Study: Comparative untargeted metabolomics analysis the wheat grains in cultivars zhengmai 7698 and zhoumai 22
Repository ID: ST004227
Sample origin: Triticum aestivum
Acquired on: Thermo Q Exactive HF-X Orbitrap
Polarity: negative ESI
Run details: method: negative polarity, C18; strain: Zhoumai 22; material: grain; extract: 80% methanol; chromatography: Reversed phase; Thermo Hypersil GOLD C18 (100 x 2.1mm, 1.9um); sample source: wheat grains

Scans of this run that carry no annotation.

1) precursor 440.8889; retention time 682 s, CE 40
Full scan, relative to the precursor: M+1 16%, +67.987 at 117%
118.966/7%;128.917/5%;146.960/52%;174.956/100%;295.351/6%;300.982/39%;304.915/85%;359.065/6%

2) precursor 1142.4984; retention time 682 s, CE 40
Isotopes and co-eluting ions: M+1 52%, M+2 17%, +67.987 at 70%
96.590/9%;112.986/14%;135.743/10%;215.664/100%;300.987/33%;528.581/10%

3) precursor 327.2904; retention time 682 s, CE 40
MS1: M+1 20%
52.002/6%;102.949/20%;126.046/6%;146.940/16%;174.958/7%;190.930/12%;249.788/6%;281.284/50%;301.005/15%;327.291/100%

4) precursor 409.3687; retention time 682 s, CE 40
78.958/5%;130.983/5%;152.996/11%;158.979/10%;272.961/8%;300.997/26%;363.364/26%;365.343/18%;409.373/100%

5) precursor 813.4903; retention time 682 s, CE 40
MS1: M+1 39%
183.227/45%;262.020/48%;300.972/100%;301.014/92%;309.068/54%;356.256/51%;502.266/51%;710.256/50%

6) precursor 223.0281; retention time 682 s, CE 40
74.990/8%;93.000/3%;149.009/7%;206.997/4%;217.947/1%;223.028/100%

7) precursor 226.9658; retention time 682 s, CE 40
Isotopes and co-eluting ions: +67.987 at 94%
70.998/4%;86.993/8%;102.988/11%;114.988/17%;130.983/80%;158.978/100%

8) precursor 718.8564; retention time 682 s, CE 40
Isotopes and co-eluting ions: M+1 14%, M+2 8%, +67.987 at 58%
101.915/16%;174.957/28%;233.243/17%;255.235/37%;300.997/100%;375.069/16%;627.488/20%;710.642/21%

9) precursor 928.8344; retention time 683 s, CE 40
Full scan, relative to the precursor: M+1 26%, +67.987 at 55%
80.918/9%;163.023/10%;181.225/10%;216.123/100%;300.984/26%;467.019/11%;488.914/11%;696.351/11%;713.608/11%;818.609/11%

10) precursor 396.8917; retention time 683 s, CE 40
78.929/15%;90.933/67%;100.933/17%;102.933/24%;115.920/19%;146.924/67%;192.928/100%;248.905/21%;300.993/36%;341.259/18%

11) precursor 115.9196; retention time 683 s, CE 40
62.464/17%;65.489/7%;80.751/7%;99.926/24%;103.606/6%;105.040/7%;113.495/7%;115.920/100%

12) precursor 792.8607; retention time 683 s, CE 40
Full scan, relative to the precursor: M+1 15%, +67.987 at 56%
122.006/17%;133.909/19%;159.164/18%;279.236/33%;301.006/100%;433.047/18%;709.741/41%

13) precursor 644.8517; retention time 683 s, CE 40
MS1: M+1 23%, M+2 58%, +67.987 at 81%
127.835/14%;146.962/27%;159.118/21%;174.956/29%;300.990/100%;304.917/18%;315.214/14%;577.437/19%;639.184/16%

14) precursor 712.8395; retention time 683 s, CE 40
59.013/28%;233.925/23%;265.321/23%;280.239/33%;281.251/30%;282.257/25%;300.965/34%;301.007/100%;334.252/26%;666.653/40%

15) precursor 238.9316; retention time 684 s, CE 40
74.990/5%;91.021/7%;102.956/15%;149.009/3%;222.994/3%;223.028/100%

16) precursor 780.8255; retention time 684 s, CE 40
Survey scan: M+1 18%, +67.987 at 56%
90.104/11%;98.077/12%;192.225/13%;215.948/27%;215.974/100%;290.285/13%;300.969/15%;301.002/20%;575.145/12%

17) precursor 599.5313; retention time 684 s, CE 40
78.958/60%;96.969/17%;152.995/79%;214.749/71%;241.012/42%;283.264/100%;301.010/12%;315.054/12%;379.407/6%;553.504/8%

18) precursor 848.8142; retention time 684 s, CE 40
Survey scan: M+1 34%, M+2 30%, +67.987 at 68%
131.151/18%;161.833/13%;167.953/14%;214.944/100%;214.971/68%;300.983/47%;310.050/15%;558.212/15%

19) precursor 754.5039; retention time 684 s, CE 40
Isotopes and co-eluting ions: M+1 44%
78.959/12%;215.050/100%;279.237/22%;300.970/17%;301.007/21%;320.076/9%;322.134/9%;323.237/9%;346.038/9%;409.814/9%

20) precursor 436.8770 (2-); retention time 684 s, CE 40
62.424/13%;136.933/27%;146.962/15%;152.996/16%;164.926/91%;174.955/42%;214.471/100%;232.914/38%;300.907/19%;300.978/23%

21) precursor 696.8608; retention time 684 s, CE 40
56.044/24%;78.959/43%;152.997/57%;279.236/38%;280.239/48%;300.971/100%;301.015/80%;393.998/26%;477.321/30%;597.757/26%

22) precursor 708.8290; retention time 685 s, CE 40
169.939/43%;300.950/64%;301.006/100%;365.383/62%

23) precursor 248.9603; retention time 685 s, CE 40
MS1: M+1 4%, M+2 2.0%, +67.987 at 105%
112.984/100%;180.972/3%

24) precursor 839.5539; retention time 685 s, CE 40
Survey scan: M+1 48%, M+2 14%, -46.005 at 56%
62.454/6%;62.457/7%;130.247/5%;139.200/5%;170.120/4%;213.551/100%;300.987/29%;358.428/6%

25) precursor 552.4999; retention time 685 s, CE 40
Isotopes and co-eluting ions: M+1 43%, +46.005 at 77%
254.251/14%;255.235/19%;265.220/15%;296.260/14%;298.278/13%;299.844/8%;300.966/13%;301.007/27%;305.281/8%;552.500/100%

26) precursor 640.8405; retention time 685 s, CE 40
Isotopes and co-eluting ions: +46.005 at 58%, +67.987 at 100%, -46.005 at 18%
57.681/23%;62.468/44%;68.326/19%;84.943/18%;300.998/100%

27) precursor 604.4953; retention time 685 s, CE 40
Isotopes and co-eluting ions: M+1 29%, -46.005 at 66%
50.053/57%;104.939/60%;141.959/60%;220.936/63%;233.125/70%;261.915/59%;300.975/100%

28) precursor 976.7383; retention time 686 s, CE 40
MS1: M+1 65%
78.959/17%;152.997/10%;255.233/41%;279.233/100%;300.992/61%;551.792/6%;710.888/11%;711.017/17%;888.993/7%;976.738/78%

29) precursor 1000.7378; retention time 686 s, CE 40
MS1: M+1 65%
78.958/12%;174.957/7%;207.947/5%;279.233/100%;300.996/32%;710.588/8%;1000.737/54%

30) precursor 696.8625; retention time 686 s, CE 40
152.996/16%;159.153/14%;250.856/13%;279.237/24%;300.963/40%;301.007/100%;314.318/14%

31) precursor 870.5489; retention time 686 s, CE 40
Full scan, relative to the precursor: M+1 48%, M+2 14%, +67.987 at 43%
112.984/59%;260.165/13%;299.264/15%;300.989/100%;709.910/20%;710.023/14%;797.738/15%

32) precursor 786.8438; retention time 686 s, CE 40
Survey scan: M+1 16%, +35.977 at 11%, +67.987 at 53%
60.983/39%;64.073/41%;282.908/45%;300.994/100%;332.121/45%;371.788/44%;564.368/46%;591.253/56%

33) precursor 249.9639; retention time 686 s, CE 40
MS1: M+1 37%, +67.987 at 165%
56.035/6%;112.985/100%;113.988/98%;120.845/7%

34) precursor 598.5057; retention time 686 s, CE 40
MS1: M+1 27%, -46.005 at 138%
58.073/17%;126.159/21%;126.171/20%;144.835/19%;174.957/49%;242.946/20%;300.978/100%;352.359/20%;370.038/21%;552.507/85%

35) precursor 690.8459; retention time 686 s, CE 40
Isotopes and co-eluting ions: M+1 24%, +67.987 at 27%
82.892/27%;84.935/24%;133.159/32%;184.228/32%;300.968/78%;301.010/100%;333.818/35%

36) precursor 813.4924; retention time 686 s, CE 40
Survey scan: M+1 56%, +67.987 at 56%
136.851/25%;136.865/29%;203.254/33%;279.235/30%;285.958/29%;300.978/100%;756.776/30%

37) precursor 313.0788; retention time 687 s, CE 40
74.990/27%;91.021/100%;93.001/8%;130.944/4%;146.961/22%;148.967/8%;174.956/23%;176.961/25%;214.944/34%;300.999/10%

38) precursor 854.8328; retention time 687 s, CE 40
189.026/19%;301.002/100%;418.965/20%;710.394/28%;710.507/23%

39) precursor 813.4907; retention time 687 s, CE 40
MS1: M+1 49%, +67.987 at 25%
65.925/47%;77.927/49%;135.030/55%;185.228/51%;249.153/56%;279.236/57%;300.976/100%

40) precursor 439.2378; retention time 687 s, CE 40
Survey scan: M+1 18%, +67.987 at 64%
118.966/7%;146.960/19%;160.978/9%;166.924/17%;174.955/19%;214.264/13%;308.910/9%;309.285/7%;409.232/10%;439.238/100%

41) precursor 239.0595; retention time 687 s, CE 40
74.990/5%;91.021/8%;102.956/11%;149.008/3%;206.999/2%;222.993/3%;223.005/4%;223.028/100%;239.063/3%

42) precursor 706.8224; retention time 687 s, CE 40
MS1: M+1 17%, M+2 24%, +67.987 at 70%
54.944/8%;82.001/6%;85.922/7%;213.809/100%;213.835/23%;300.977/27%;692.829/9%

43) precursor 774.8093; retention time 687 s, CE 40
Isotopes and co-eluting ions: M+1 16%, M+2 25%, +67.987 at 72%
56.982/10%;94.993/10%;137.820/9%;182.230/10%;215.974/100%;300.986/27%;673.446/11%;736.679/11%

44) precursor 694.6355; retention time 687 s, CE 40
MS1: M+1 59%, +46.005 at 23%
72.105/13%;253.218/10%;300.986/72%;349.350/10%;351.368/27%;352.070/9%;694.638/100%

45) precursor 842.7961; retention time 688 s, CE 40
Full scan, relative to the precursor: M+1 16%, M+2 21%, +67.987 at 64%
78.877/20%;88.883/18%;95.999/21%;184.782/20%;238.186/22%;301.001/100%;343.921/21%;521.897/20%;802.242/26%

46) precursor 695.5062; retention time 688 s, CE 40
78.958/51%;125.977/28%;152.996/33%;279.236/99%;301.002/100%;415.231/25%

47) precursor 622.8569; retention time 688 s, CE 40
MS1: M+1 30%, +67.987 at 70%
51.030/18%;91.007/23%;146.962/22%;300.975/100%;301.016/43%;419.828/22%

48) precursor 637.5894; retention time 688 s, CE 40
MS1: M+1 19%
58.075/7%;88.098/7%;88.895/7%;166.042/8%;214.240/20%;214.266/100%;300.972/17%;301.013/17%;384.791/8%

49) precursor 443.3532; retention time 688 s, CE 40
81.033/21%;102.956/18%;123.044/66%;146.960/32%;174.955/41%;176.961/16%;301.009/17%;306.915/41%;307.265/24%;443.354/100%

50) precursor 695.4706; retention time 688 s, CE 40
68.932/14%;78.959/59%;95.909/16%;107.896/15%;159.119/17%;279.237/70%;300.974/100%;301.016/44%;415.237/19%;678.436/20%

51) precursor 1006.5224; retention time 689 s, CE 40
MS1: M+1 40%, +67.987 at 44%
72.949/11%;300.988/100%;505.887/11%;648.059/12%;710.904/24%

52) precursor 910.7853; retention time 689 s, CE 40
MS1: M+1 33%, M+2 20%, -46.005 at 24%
142.818/9%;213.965/100%;213.990/32%;300.994/39%;395.432/7%;439.932/9%;626.944/8%

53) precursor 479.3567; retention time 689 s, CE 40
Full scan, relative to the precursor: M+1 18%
241.220/55%;253.257/100%;300.974/90%;301.015/59%;337.187/41%;351.204/40%

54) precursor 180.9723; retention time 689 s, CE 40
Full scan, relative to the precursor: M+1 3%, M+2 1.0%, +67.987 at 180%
59.013/3%;71.013/3%;89.023/3%;101.023/4%;112.985/100%;149.009/11%;166.026/3%

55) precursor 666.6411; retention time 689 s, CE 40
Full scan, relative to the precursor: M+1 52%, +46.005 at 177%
216.997/49%;255.235/8%;267.236/25%;301.000/13%;366.377/13%;367.363/17%;408.390/11%;410.405/13%;422.407/18%;666.643/100%

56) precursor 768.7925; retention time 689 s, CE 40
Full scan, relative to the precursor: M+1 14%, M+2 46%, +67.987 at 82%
63.947/9%;151.849/10%;168.028/11%;279.237/16%;300.993/100%;311.674/9%;440.530/10%;552.120/11%;613.009/12%;710.957/22%

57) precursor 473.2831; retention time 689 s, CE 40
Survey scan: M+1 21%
123.045/9%;200.883/10%;205.162/13%;300.971/24%;301.015/18%;311.009/5%;389.931/5%;395.856/6%;457.259/6%;473.283/100%

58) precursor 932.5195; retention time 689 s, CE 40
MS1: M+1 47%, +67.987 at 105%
89.030/16%;267.121/16%;300.984/100%;342.038/18%;507.028/19%;531.663/18%;711.244/32%

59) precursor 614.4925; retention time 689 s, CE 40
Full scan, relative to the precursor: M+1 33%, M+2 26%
121.903/18%;159.069/22%;229.121/17%;300.996/100%;422.847/19%;428.110/20%

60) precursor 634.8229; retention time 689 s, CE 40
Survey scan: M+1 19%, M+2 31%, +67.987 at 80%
56.208/36%;69.453/39%;88.224/47%;144.424/39%;221.679/70%;221.699/100%;248.033/42%;300.983/90%

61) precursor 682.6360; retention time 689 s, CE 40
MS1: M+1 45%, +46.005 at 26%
216.223/16%;216.249/18%;225.225/6%;253.220/10%;255.237/15%;267.236/10%;300.991/9%;337.348/44%;383.352/23%;682.636/100%

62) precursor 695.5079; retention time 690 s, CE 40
60.949/20%;78.958/42%;139.082/20%;152.996/54%;162.117/22%;216.210/20%;279.234/100%;285.833/20%;300.990/90%;415.229/23%

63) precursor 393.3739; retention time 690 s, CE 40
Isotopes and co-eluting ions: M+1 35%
73.075/5%;113.918/4%;148.957/6%;174.957/13%;262.938/9%;300.970/22%;301.013/23%;324.965/10%;352.991/6%;393.374/100%

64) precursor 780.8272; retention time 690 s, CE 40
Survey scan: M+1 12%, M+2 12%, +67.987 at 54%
300.996/100%;337.825/16%;710.816/27%;715.047/19%

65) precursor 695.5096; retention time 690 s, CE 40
60.002/31%;78.958/69%;152.996/61%;223.819/37%;249.896/36%;279.237/100%;300.971/67%;301.010/70%;415.227/41%;523.951/35%

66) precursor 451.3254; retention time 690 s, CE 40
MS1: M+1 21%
110.975/8%;146.961/11%;150.954/11%;174.957/8%;178.948/29%;246.940/18%;300.984/27%;304.920/7%;337.187/7%;451.325/100%

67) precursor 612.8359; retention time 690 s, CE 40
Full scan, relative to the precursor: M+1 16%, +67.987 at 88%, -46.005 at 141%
56.068/9%;83.061/9%;87.049/11%;131.054/10%;132.982/9%;159.123/11%;294.278/9%;300.985/100%;322.777/11%

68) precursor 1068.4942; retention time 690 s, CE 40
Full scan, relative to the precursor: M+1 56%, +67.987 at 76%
87.013/18%;300.934/25%;300.992/100%;418.818/25%;456.530/20%

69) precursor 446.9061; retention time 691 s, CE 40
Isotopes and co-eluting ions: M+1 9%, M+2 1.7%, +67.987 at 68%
118.965/4%;146.960/47%;174.930/2%;174.955/100%;242.944/48%;310.932/8%

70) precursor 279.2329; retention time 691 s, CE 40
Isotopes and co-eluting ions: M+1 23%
120.961/23%;136.931/3%;146.960/10%;148.956/28%;164.927/7%;174.955/9%;194.932/3%;222.925/7%;250.919/13%;279.233/100%

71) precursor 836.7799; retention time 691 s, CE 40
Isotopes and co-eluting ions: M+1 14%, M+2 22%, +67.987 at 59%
146.962/6%;213.821/9%;213.842/100%;300.966/13%;301.005/16%;384.650/6%;405.712/5%;523.759/6%

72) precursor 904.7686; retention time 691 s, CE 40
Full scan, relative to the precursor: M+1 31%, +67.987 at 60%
99.104/22%;158.942/23%;236.963/22%;300.966/35%;301.007/100%;373.688/24%;423.496/25%;710.310/43%;783.535/25%

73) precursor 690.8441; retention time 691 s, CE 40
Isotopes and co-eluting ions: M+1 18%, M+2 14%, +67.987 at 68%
50.968/7%;138.040/7%;170.833/9%;214.956/100%;300.988/24%;374.099/9%

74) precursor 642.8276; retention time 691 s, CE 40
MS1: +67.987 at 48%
59.996/63%;64.070/64%;300.961/78%;301.003/100%;515.522/86%

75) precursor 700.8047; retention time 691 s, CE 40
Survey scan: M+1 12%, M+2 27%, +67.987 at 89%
63.896/29%;108.038/29%;130.164/27%;174.958/100%;229.019/32%;271.900/36%;300.969/88%;301.011/82%

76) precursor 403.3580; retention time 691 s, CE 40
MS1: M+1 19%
115.921/6%;130.944/6%;130.984/5%;146.961/8%;174.957/9%;288.941/13%;300.977/19%;301.019/9%;361.351/6%;403.359/100%

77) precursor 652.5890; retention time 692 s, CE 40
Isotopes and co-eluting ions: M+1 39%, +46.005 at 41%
73.972/14%;215.751/55%;215.777/100%;270.750/14%;283.740/16%;301.000/40%;309.319/26%;355.326/19%;652.587/83%

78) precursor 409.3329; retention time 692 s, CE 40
120.961/32%;146.962/20%;148.956/55%;152.997/20%;164.928/12%;174.958/17%;250.924/20%;278.915/100%;363.370/17%;365.349/23%

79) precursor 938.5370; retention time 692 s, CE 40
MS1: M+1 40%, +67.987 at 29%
105.655/4%;213.392/100%;213.412/7%;300.982/24%;351.431/5%;641.590/5%

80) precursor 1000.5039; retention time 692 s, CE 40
78.958/13%;174.957/9%;279.232/100%;300.941/8%;300.997/37%;334.914/9%;680.232/7%;710.499/8%

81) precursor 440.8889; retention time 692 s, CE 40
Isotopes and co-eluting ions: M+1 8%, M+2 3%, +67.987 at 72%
118.965/6%;146.960/65%;160.977/2%;174.931/2%;174.955/100%;213.881/12%;300.987/3%;304.857/2%;304.875/2%;304.914/79%

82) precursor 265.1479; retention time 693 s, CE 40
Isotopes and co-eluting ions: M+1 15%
96.959/79%;112.986/6%;115.921/3%;120.962/5%;178.993/4%;216.989/9%;222.926/3%;244.987/8%;250.923/4%;265.148/100%

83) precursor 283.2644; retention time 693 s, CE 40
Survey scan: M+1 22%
96.067/2%;120.962/4%;124.955/2%;127.920/2%;146.961/4%;166.924/2%;214.995/3%;216.991/2%;262.996/4%;283.264/100%

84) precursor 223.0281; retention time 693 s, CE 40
74.990/9%;93.000/2%;149.009/7%;182.989/1%;194.904/1%;202.996/1%;206.997/4%;217.961/1%;223.028/100%

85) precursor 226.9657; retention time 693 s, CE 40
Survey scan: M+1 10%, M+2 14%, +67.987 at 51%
70.998/5%;86.993/8%;102.988/12%;110.976/2%;114.988/16%;130.983/83%;142.993/3%;158.956/3%;158.978/100%;178.994/3%

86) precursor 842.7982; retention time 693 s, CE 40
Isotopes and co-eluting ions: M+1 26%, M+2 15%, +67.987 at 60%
60.461/16%;62.477/40%;300.994/100%;710.781/22%

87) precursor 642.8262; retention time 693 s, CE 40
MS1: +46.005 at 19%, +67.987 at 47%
55.982/17%;179.002/17%;300.999/100%;466.834/20%

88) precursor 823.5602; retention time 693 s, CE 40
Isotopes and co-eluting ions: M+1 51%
72.066/25%;280.351/27%;300.968/100%;301.011/76%;323.119/32%;356.392/27%;479.168/30%;710.529/43%

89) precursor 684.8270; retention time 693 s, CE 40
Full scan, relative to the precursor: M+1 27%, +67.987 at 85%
107.071/34%;112.124/38%;171.009/35%;174.957/42%;192.898/37%;300.972/100%;301.012/73%;445.452/42%

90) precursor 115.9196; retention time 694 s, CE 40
83.976/7%;88.042/8%;99.926/24%;115.920/100%

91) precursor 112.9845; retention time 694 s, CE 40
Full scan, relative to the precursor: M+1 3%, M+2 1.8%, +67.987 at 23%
62.476/100%;62.479/51%;66.707/45%;67.180/42%;87.599/46%;100.033/52%

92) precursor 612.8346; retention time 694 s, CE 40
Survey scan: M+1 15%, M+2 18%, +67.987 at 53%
105.071/57%;113.868/56%;205.822/50%;267.333/49%;300.957/82%;301.007/100%;418.289/53%;610.271/48%

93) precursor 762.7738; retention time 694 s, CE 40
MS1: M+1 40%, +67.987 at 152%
53.894/38%;117.051/44%;117.961/40%;157.096/38%;174.957/57%;232.088/44%;300.979/100%;364.272/42%

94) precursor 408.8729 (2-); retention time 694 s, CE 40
120.961/24%;146.962/13%;148.956/59%;164.928/11%;174.955/19%;222.928/11%;250.919/26%;278.914/100%;300.998/33%;710.765/10%

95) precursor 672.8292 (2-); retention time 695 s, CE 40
125.400/42%;143.980/40%;152.995/79%;221.688/100%;221.709/52%;255.233/53%;256.236/83%;300.900/52%;300.967/77%;301.014/80%

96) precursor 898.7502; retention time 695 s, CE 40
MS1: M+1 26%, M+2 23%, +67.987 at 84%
93.044/8%;214.127/29%;214.153/100%;300.983/30%;318.192/7%

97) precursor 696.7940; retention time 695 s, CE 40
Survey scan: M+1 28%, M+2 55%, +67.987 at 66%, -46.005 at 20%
78.958/29%;152.996/41%;154.991/24%;164.919/23%;201.044/24%;279.236/30%;300.974/100%;301.015/55%;337.997/23%;628.462/24%

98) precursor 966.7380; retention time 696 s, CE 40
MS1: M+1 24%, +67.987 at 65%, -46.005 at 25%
71.092/20%;71.991/20%;182.780/22%;301.005/100%;310.846/24%;389.394/24%;563.271/25%

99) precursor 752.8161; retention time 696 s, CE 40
65.970/34%;107.940/37%;155.816/38%;300.999/100%;457.516/34%;678.919/37%;702.383/42%

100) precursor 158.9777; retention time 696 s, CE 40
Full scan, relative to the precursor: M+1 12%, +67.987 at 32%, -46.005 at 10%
70.998/4%;86.993/10%;102.988/34%;114.988/7%;130.983/100%;144.998/3%;158.977/7%
